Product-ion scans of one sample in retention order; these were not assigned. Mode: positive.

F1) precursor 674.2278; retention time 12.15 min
90.982[6]
99.084[6]
157.130[6]
274.188[5]
315.202[5]
337.222[5]
359.237[9]
371.249[7]
374.751[5]
381.256[6]
388.264[6]
394.256[6]
395.268[5]
410.292[5]
410.768[5]
424.791[6]
436.315[5]
438.299[6]
473.175[7]
475.324[6]
508.153[5]
553.398[6]
570.419[6]
605.126[6]
627.706[5]
637.973[6]
648.810[6]
671.302[5]
672.262[6]
674.226[100]

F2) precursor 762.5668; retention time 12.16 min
117.096[57]
157.111[43]
157.133[70]
342.233[38]
342.733[46]
351.238[67]
371.253[43]
380.264[49]
390.276[42]
409.284[79]
409.787[43]
438.310[79]
438.801[79]
447.313[100]
467.332[98]
467.829[49]
468.334[44]
496.347[49]
496.851[46]
505.359[39]
525.377[50]
525.883[49]
526.373[43]
554.390[94]
554.888[39]
563.395[48]
622.463[44]
728.520[39]
737.547[54]
759.084[40]
759.197[41]
759.559[41]

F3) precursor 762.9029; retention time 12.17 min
115.083[33]
117.096[30]
186.131[29]
233.182[25]
255.166[26]
322.217[28]
380.256[64]
389.271[27]
409.279[62]
409.779[37]
438.309[97]
438.804[67]
447.312[65]
448.320[26]
467.335[59]
467.828[100]
496.345[76]
496.848[54]
525.372[35]
545.384[29]
553.888[27]
554.389[40]
563.394[37]
583.410[33]
621.445[31]
622.447[25]
661.980[31]
680.489[26]
737.528[34]
754.068[30]
759.647[27]
760.124[27]

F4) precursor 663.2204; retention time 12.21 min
90.978[16]
156.012[10]
158.971[19]
179.997[11]
197.097[10]
201.131[10]
221.011[10]
256.076[10]
306.946[11]
342.234[12]
347.213[11]
359.236[18]
373.047[11]
377.229[10]
380.258[10]
389.081[10]
392.059[13]
400.787[12]
409.301[12]
410.273[10]
411.263[10]
458.322[10]
495.146[10]
504.348[11]
518.361[17]
524.872[11]
525.370[11]
525.870[14]
569.904[10]
598.412[10]
605.420[12]
614.934[11]
632.450[10]
659.539[12]
659.704[11]
663.217[100]

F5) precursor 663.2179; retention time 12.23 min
108.087[10]
160.982[9]
165.102[8]
219.031[7]
258.987[7]
272.336[9]
313.204[9]
315.718[7]
327.252[7]
331.213[7]
364.252[8]
366.231[8]
412.273[8]
415.950[9]
424.299[8]
429.298[7]
438.285[9]
450.654[9]
453.820[7]
471.204[7]
482.330[8]
526.342[7]
554.422[7]
606.918[10]
634.940[8]
637.445[9]
642.416[8]
649.535[8]
651.426[8]
657.437[7]
661.474[15]
663.215[100]

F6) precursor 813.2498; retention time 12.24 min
172.110[13]
186.121[15]
230.155[16]
263.224[13]
269.937[13]
313.229[15]
315.209[12]
337.224[16]
337.717[15]
351.254[17]
366.743[12]
373.240[15]
380.268[12]
395.265[15]
438.297[17]
453.804[15]
479.264[14]
525.375[14]
554.385[13]
583.919[12]
621.462[12]
679.476[13]
722.531[16]
732.510[12]
740.343[14]
740.857[14]
761.244[13]
764.213[68]
764.545[55]
764.724[13]
764.883[62]
765.211[34]
765.573[27]
765.871[24]
804.041[15]
813.250[100]

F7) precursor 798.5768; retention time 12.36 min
87.046[6]
90.979[6]
99.090[6]
103.079[6]
108.090[6]
158.971[10]
175.141[12]
193.021[6]
221.012[7]
223.833[7]
233.169[6]
259.148[7]
313.203[7]
360.220[6]
373.266[7]
402.281[6]
409.279[6]
431.809[7]
439.799[6]
460.820[6]
467.327[5]
489.346[7]
496.828[7]
621.421[6]
713.493[5]
746.910[5]
750.533[5]
758.391[6]
764.216[5]
765.365[6]
774.588[5]
778.899[9]
781.281[8]
787.667[6]
794.416[5]
798.574[100]

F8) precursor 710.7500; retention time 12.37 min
132.995[29]
133.988[15]
163.009[19]
328.203[14]
332.209[20]
333.210[15]
347.187[14]
353.228[19]
366.240[14]
372.253[18]
373.243[34]
388.257[15]
395.262[15]
396.271[15]
410.271[14]
438.816[15]
439.312[17]
447.294[18]
455.815[14]
460.316[14]
496.333[16]
496.850[15]
527.864[18]
528.010[16]
532.703[16]
533.357[17]
538.693[16]
541.364[15]
547.393[17]
547.579[17]
657.469[19]
662.976[17]
663.201[17]
680.748[14]
696.240[16]
710.752[100]

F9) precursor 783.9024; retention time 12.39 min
197.131[6]
221.011[14]
245.966[9]
313.202[6]
322.713[7]
332.235[6]
346.921[6]
347.143[7]
351.233[7]
351.751[7]
373.255[10]
411.287[7]
415.786[6]
438.305[11]
444.198[8]
447.329[8]
496.344[11]
496.847[6]
525.878[7]
526.427[7]
554.386[7]
584.419[8]
585.443[6]
632.936[7]
679.503[6]
699.755[8]
700.492[6]
726.178[7]
738.266[9]
764.212[8]
764.557[16]
765.205[7]
765.579[7]
780.238[7]
780.521[7]
783.906[100]

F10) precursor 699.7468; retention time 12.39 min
158.972[12]
163.005[13]
195.115[13]
196.133[12]
208.147[14]
226.961[16]
269.011[11]
278.056[11]
288.241[14]
308.191[12]
321.728[12]
323.195[15]
325.225[15]
366.237[12]
377.913[13]
381.291[11]
395.777[12]
409.285[14]
432.297[13]
462.320[13]
465.327[13]
504.355[12]
505.337[12]
505.833[13]
518.367[13]
525.420[12]
568.373[12]
627.944[12]
635.449[15]
663.212[12]
663.715[13]
681.258[13]
681.471[22]
695.486[12]
696.247[15]
699.741[100]

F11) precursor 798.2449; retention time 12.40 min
80.997[7]
117.093[14]
138.897[9]
176.151[9]
186.132[8]
191.035[9]
247.843[10]
266.195[9]
340.178[8]
352.960[7]
371.763[8]
380.261[9]
389.251[8]
400.788[8]
402.777[8]
438.295[8]
459.332[9]
460.324[16]
475.163[8]
489.319[9]
496.851[10]
518.357[8]
524.864[8]
563.398[8]
584.395[10]
612.432[10]
634.497[7]
641.598[8]
732.788[11]
734.172[8]
737.537[8]
773.479[8]
781.546[8]
793.350[8]
795.560[14]
798.244[100]

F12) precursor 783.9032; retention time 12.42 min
99.090[8]
134.099[8]
157.107[6]
211.092[6]
233.181[10]
248.013[7]
264.208[7]
273.198[8]
307.132[7]
322.714[8]
380.274[8]
409.271[7]
438.304[20]
438.808[8]
439.310[7]
448.327[7]
458.303[6]
467.325[7]
467.795[6]
467.845[8]
496.340[11]
496.842[7]
497.366[7]
575.415[7]
583.421[6]
585.425[6]
640.507[7]
641.950[6]
701.567[6]
720.059[6]
760.218[7]
764.213[8]
764.872[7]
778.719[6]
781.301[8]
783.904[100]

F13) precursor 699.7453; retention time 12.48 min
90.977[71]
99.086[76]
177.123[71]
179.131[96]
261.053[71]
267.185[76]
291.847[89]
322.723[71]
366.849[73]
373.268[100]
380.266[70]
439.800[70]
446.303[71]
446.815[71]
464.339[89]
467.329[95]
483.339[74]
496.850[76]
500.153[86]
505.345[69]
525.355[74]
538.172[76]
543.369[75]
547.045[81]
584.908[90]
604.919[79]
609.472[80]
611.926[70]
621.434[79]
662.972[74]
681.978[69]
697.836[76]

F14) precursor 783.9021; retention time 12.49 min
327.231[2]
342.239[2]
350.231[3]
371.249[3]
380.772[2]
409.285[3]
421.888[2]
425.239[2]
447.276[3]
447.314[3]
467.829[3]
496.349[6]
496.855[3]
497.352[2]
505.354[3]
554.393[3]
612.443[4]
631.115[3]
679.501[3]
696.219[2]
721.989[3]
747.590[2]
755.923[2]
764.873[3]
774.201[2]
777.871[3]
778.605[2]
782.147[3]
783.904[100]

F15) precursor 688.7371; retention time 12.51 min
157.109[13]
158.969[11]
216.144[13]
255.069[11]
304.198[13]
322.662[11]
353.898[11]
374.750[12]
381.247[12]
396.255[12]
397.257[12]
417.266[11]
439.308[19]
446.303[11]
459.310[21]
465.282[13]
494.009[11]
512.020[15]
533.047[12]
547.864[12]
561.879[12]
565.370[13]
581.926[11]
584.904[11]
598.438[13]
598.934[12]
602.296[12]
623.403[11]
661.994[12]
670.476[13]
673.398[12]
686.487[12]
687.174[11]
688.735[100]

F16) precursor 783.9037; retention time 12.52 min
115.077[2]
161.036[3]
166.131[3]
207.995[2]
215.154[2]
302.220[3]
313.220[2]
379.263[2]
380.269[2]
380.775[2]
389.259[2]
409.277[4]
437.815[2]
438.813[4]
439.299[2]
447.312[4]
453.104[2]
467.339[3]
467.832[3]
496.352[2]
496.847[4]
497.352[3]
516.375[3]
554.390[3]
563.400[3]
574.412[5]
583.417[3]
611.928[2]
621.445[2]
641.981[3]
732.003[2]
756.024[2]
779.040[3]
780.313[2]
783.904[100]

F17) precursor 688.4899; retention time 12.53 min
71.942[29]
122.070[36]
144.087[37]
148.999[32]
272.023[33]
317.021[42]
330.238[35]
343.228[41]
392.269[40]
409.274[29]
422.294[36]
445.808[33]
449.295[33]
450.306[32]
461.309[37]
467.330[30]
482.327[37]
508.000[29]
515.871[29]
518.865[32]
526.877[39]
599.403[32]
606.419[51]
628.436[32]
635.605[36]
637.440[30]
652.947[37]
668.528[32]
673.714[35]
680.812[31]
684.968[29]
688.489[100]

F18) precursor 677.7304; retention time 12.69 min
114.054[9]
151.091[9]
158.971[9]
186.130[9]
221.018[9]
267.185[10]
279.181[10]
327.239[13]
373.246[15]
375.255[15]
391.458[9]
395.271[9]
403.255[9]
411.936[10]
421.289[9]
440.990[9]
467.657[9]
473.168[12]
490.327[19]
494.337[9]
510.364[9]
533.369[10]
547.390[9]
560.269[9]
605.434[9]
634.768[15]
643.830[9]
672.001[9]
673.961[10]
675.261[12]
677.732[100]

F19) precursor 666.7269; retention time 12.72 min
158.971[40]
159.976[11]
184.896[10]
193.019[11]
226.964[16]
251.068[10]
329.256[12]
335.759[12]
351.237[16]
460.944[10]
468.332[11]
468.659[11]
479.319[12]
496.346[17]
496.377[10]
497.330[14]
507.338[12]
511.351[11]
522.689[10]
525.857[12]
526.345[10]
538.985[12]
555.400[12]
561.376[13]
605.435[10]
611.421[13]
613.453[10]
630.438[12]
663.239[11]
666.721[100]

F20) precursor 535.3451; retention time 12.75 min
90.981[33]
158.970[19]
170.061[14]
171.087[14]
187.004[19]
204.017[17]
205.092[12]
209.123[14]
214.190[15]
229.096[13]
233.024[18]
233.085[22]
239.043[14]
289.147[14]
295.052[13]
299.136[13]
301.221[25]
311.156[15]
321.158[12]
325.223[16]
329.043[15]
329.188[12]
331.091[14]
332.087[13]
333.069[16]
369.219[12]
380.038[14]
387.214[14]
401.150[14]
401.234[15]
401.277[15]
423.147[13]
425.055[14]
439.121[13]
533.372[22]
535.346[100]

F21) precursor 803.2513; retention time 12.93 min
157.112[9]
158.994[6]
175.149[6]
234.184[9]
322.220[7]
342.222[7]
342.741[7]
351.236[7]
351.746[6]
380.254[6]
409.278[11]
466.329[7]
481.405[8]
494.009[7]
496.344[17]
496.849[6]
526.362[6]
545.381[6]
546.398[7]
554.420[7]
555.385[6]
583.370[6]
583.466[8]
587.165[6]
612.457[6]
641.425[7]
670.479[7]
679.483[10]
757.023[6]
798.579[7]
798.882[7]
800.209[6]
803.247[100]

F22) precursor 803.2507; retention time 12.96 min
99.084[12]
117.096[19]
157.109[10]
158.973[12]
233.185[9]
244.168[11]
299.205[9]
313.216[9]
315.200[8]
331.219[9]
342.230[11]
351.136[9]
356.168[10]
401.074[8]
409.297[13]
429.196[8]
467.012[9]
467.325[12]
524.358[9]
554.398[8]
582.882[8]
583.443[11]
601.672[9]
603.443[9]
611.420[20]
612.411[9]
621.456[12]
649.466[9]
668.285[8]
702.950[10]
719.801[9]
734.171[11]
783.117[9]
783.584[8]
796.609[9]
803.255[100]

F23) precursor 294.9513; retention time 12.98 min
47.932[8]
78.931[11]
90.981[11]
107.075[9]
115.067[15]
115.969[89]
116.975[14]
117.074[12]
117.964[100]
118.964[6]
119.959[31]
122.003[12]
122.100[11]
125.965[8]
126.972[10]
133.979[8]
135.974[8]
137.938[6]
137.973[9]
158.082[11]
158.976[19]
163.002[8]
172.090[11]
184.214[12]
192.092[11]
200.965[11]
201.010[9]
211.958[17]
213.950[9]
224.176[8]
229.967[11]
231.963[10]
232.963[12]
247.984[8]
249.052[10]
293.186[10]

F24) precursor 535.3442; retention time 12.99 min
90.981[9]
101.071[8]
104.004[13]
123.055[12]
158.003[10]
158.974[12]
163.006[16]
164.013[10]
171.017[10]
175.015[13]
185.051[10]
191.005[8]
198.050[13]
199.008[11]
229.082[10]
233.085[15]
246.128[10]
249.191[9]
289.146[9]
301.217[18]
322.198[9]
325.812[10]
327.167[12]
343.224[9]
351.247[13]
355.272[10]
363.377[12]
383.346[11]
394.077[9]
397.249[11]
401.229[10]
491.349[9]
510.367[10]
533.341[11]
533.474[8]
535.347[100]

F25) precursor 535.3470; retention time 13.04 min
93.952[10]
135.009[12]
155.033[10]
157.025[11]
163.002[12]
176.993[7]
184.984[8]
189.021[9]
205.021[12]
205.052[7]
229.966[7]
255.065[9]
263.065[7]
285.189[9]
293.146[9]
295.893[9]
300.965[7]
301.220[14]
308.091[8]
315.229[7]
326.136[7]
328.870[10]
329.274[7]
332.047[9]
344.238[8]
355.216[7]
355.278[9]
356.274[7]
364.136[9]
365.253[9]
408.189[8]
509.211[8]
532.424[8]
533.313[7]
533.507[7]
535.346[100]

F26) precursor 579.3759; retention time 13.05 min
98.987[14]
175.808[10]
177.017[8]
184.894[10]
197.025[9]
206.093[10]
206.996[8]
207.978[10]
216.109[10]
226.917[8]
228.140[8]
255.071[16]
274.211[11]
275.226[9]
287.126[12]
307.055[10]
327.248[16]
335.137[8]
343.074[8]
343.228[8]
345.212[8]
349.154[9]
350.250[10]
353.039[12]
373.243[19]
374.266[9]
376.184[10]
378.076[9]
385.167[9]
400.132[9]
411.158[11]
441.178[9]
444.189[9]
575.105[9]
577.430[9]
579.376[100]

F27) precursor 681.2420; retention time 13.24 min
99.088[15]
144.076[17]
190.907[14]
202.912[15]
223.136[14]
269.315[14]
273.116[14]
293.824[14]
304.063[16]
331.989[14]
343.244[16]
344.239[25]
345.246[14]
351.908[15]
364.247[13]
379.246[14]
386.366[16]
395.280[16]
436.298[17]
443.166[17]
445.137[18]
446.800[13]
455.655[14]
463.993[16]
470.344[15]
474.986[17]
496.361[14]
504.373[20]
546.396[22]
592.420[14]
641.956[15]
649.488[15]
675.517[14]
681.236[100]

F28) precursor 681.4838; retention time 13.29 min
99.015[17]
158.971[14]
273.191[17]
284.924[14]
299.209[17]
322.203[14]
334.206[14]
343.110[14]
379.113[17]
390.936[17]
400.275[15]
402.290[14]
410.949[16]
411.110[16]
416.939[17]
430.079[14]
438.818[16]
458.332[14]
467.333[16]
468.655[18]
468.836[19]
496.364[14]
496.833[14]
497.339[14]
521.236[15]
527.368[14]
553.893[15]
554.455[17]
554.900[26]
561.899[16]
584.910[14]
605.439[14]
642.460[16]
667.028[15]
677.869[15]
681.488[100]

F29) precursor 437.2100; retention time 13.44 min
74.024[14]
107.094[12]
118.975[10]
128.016[14]
163.006[22]
170.109[10]
175.005[11]
184.901[9]
189.019[10]
195.071[9]
197.970[10]
202.052[11]
204.021[10]
231.114[9]
233.025[9]
236.048[10]
251.062[9]
253.136[11]
257.127[9]
270.327[8]
277.073[10]
285.085[10]
286.120[12]
301.079[12]
303.147[9]
303.184[9]
307.129[11]
312.099[10]
316.944[10]
327.236[14]
347.248[11]
369.185[10]
373.243[9]
397.171[11]
434.250[8]
437.212[100]

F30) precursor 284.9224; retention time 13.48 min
74.942[20]
76.941[19]
100.127[20]
115.969[100]
116.976[57]
117.966[26]
126.974[29]
135.977[29]
148.967[25]
175.871[20]
190.004[19]
192.881[86]
194.879[66]
202.874[69]
203.878[30]
210.895[96]
211.891[22]
212.887[22]
215.900[86]
216.900[24]
217.896[28]
220.879[26]
222.877[40]
228.903[84]
230.887[72]
231.879[26]
233.910[54]
234.910[37]
235.907[37]
238.890[83]
240.881[31]
243.900[30]
251.919[28]
258.895[24]
261.903[25]
263.901[22]

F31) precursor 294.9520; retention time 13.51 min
74.939[5]
90.979[16]
99.047[8]
111.125[8]
115.969[100]
116.973[11]
117.964[58]
118.964[6]
119.960[37]
121.962[8]
133.981[17]
135.974[10]
137.969[8]
147.974[7]
156.993[8]
158.972[23]
160.991[5]
172.098[6]
184.161[8]
187.995[6]
191.091[5]
194.115[9]
211.957[10]
211.981[5]
214.130[8]
220.049[5]
229.968[18]
230.953[5]
231.965[6]
233.122[8]
247.975[5]
249.154[8]
252.990[6]
263.136[7]
276.193[7]
293.211[6]

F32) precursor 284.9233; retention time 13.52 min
80.103[14]
114.963[12]
115.969[100]
116.975[16]
117.964[27]
135.958[12]
174.870[15]
176.863[15]
184.217[14]
186.111[13]
192.882[91]
192.912[16]
194.874[31]
199.112[12]
202.876[39]
210.894[71]
212.892[35]
215.900[28]
216.901[12]
217.894[24]
220.878[38]
222.881[13]
228.904[64]
231.915[13]
233.909[42]
235.908[42]
238.891[27]
240.887[35]
241.216[12]
243.904[13]
246.912[17]
248.914[20]
251.920[14]
256.898[25]
261.915[13]
269.939[19]

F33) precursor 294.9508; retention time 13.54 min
90.978[9]
93.085[13]
115.969[82]
116.976[11]
117.964[100]
118.959[8]
119.960[14]
131.068[12]
133.981[27]
135.976[20]
141.106[13]
157.082[10]
157.951[11]
158.970[8]
161.145[13]
179.984[11]
192.881[8]
202.083[9]
206.959[11]
211.959[14]
213.124[12]
213.949[8]
216.104[9]
229.084[14]
229.974[15]
232.097[10]
233.963[8]
234.097[10]
238.129[9]
247.986[9]
248.157[10]
249.141[10]
250.156[8]
278.159[11]
293.167[10]
293.218[12]

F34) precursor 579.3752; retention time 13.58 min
134.071[9]
177.019[16]
184.074[9]
190.086[8]
229.075[10]
232.115[8]
251.031[8]
253.066[8]
301.186[8]
309.142[8]
313.115[9]
327.241[20]
343.243[13]
345.028[8]
345.217[9]
351.260[9]
359.154[9]
367.159[7]
374.236[8]
375.195[7]
378.103[11]
378.242[9]
381.163[7]
400.128[7]
410.272[10]
441.199[11]
444.345[8]
445.079[15]
478.185[11]
481.520[9]
500.176[9]
515.082[15]
537.367[7]
537.400[8]
577.429[7]
579.377[100]

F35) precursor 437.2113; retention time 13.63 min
124.899[10]
132.989[14]
159.001[10]
163.008[19]
166.980[10]
173.001[12]
175.041[8]
221.008[8]
225.063[8]
232.108[13]
235.031[8]
255.068[13]
257.193[10]
259.097[9]
261.113[10]
262.110[10]
270.114[10]
273.108[13]
281.140[8]
287.907[8]
299.132[10]
300.178[8]
301.223[8]
302.187[8]
303.130[9]
327.127[9]
327.242[8]
347.224[9]
353.116[8]
372.261[10]
379.169[8]
393.267[9]
395.318[9]
421.264[9]
435.244[9]
437.211[100]

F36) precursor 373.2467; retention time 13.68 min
135.002[9]
137.103[12]
147.054[10]
154.161[12]
160.993[13]
163.007[10]
179.007[16]
189.071[11]
189.103[9]
207.044[12]
213.013[12]
213.051[11]
216.068[10]
225.016[13]
229.172[13]
238.261[11]
255.067[8]
275.147[10]
287.898[11]
298.175[10]
298.758[15]
303.107[13]
305.139[12]
316.158[11]
325.067[9]
325.228[13]
327.106[14]
327.202[20]
327.239[100]
328.228[11]
333.251[10]
353.196[12]
355.134[9]
355.228[13]
371.230[23]
371.280[13]

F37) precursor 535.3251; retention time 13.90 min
90.978[13]
135.000[10]
137.088[11]
161.012[12]
163.002[12]
187.032[10]
188.121[10]
201.053[11]
213.159[12]
221.111[9]
236.178[10]
239.059[9]
261.030[11]
267.074[10]
272.934[9]
282.822[18]
317.164[10]
318.216[10]
329.048[10]
332.088[11]
337.252[10]
354.999[12]
355.258[13]
399.142[12]
399.177[12]
399.292[12]
401.177[9]
413.107[10]
431.828[10]
449.306[10]
469.195[9]
470.217[9]
491.247[11]
517.296[9]
532.494[10]
535.322[100]

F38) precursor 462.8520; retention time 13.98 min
90.977[25]
107.082[9]
110.921[7]
129.059[10]
158.019[7]
158.963[100]
165.009[7]
168.901[8]
176.978[8]
180.965[7]
184.985[8]
186.883[7]
190.899[8]
190.989[7]
193.017[8]
213.011[7]
213.052[7]
228.032[7]
233.079[7]
257.044[8]
257.117[10]
258.093[7]
294.160[7]
294.935[26]
297.137[9]
325.241[8]
326.062[9]
326.125[9]
343.273[9]
362.099[8]
392.187[7]
393.206[9]
395.117[7]
416.297[7]
456.889[7]
461.200[7]

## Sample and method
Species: Mus musculus
MS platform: maXis
Sample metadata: time: day after treatment: d8; treatment: pHMO in drinking water; material: feces; treatment stage: Post-treatment; method: C18 reverse phase, positive ESI LC-MS/MS
Accession: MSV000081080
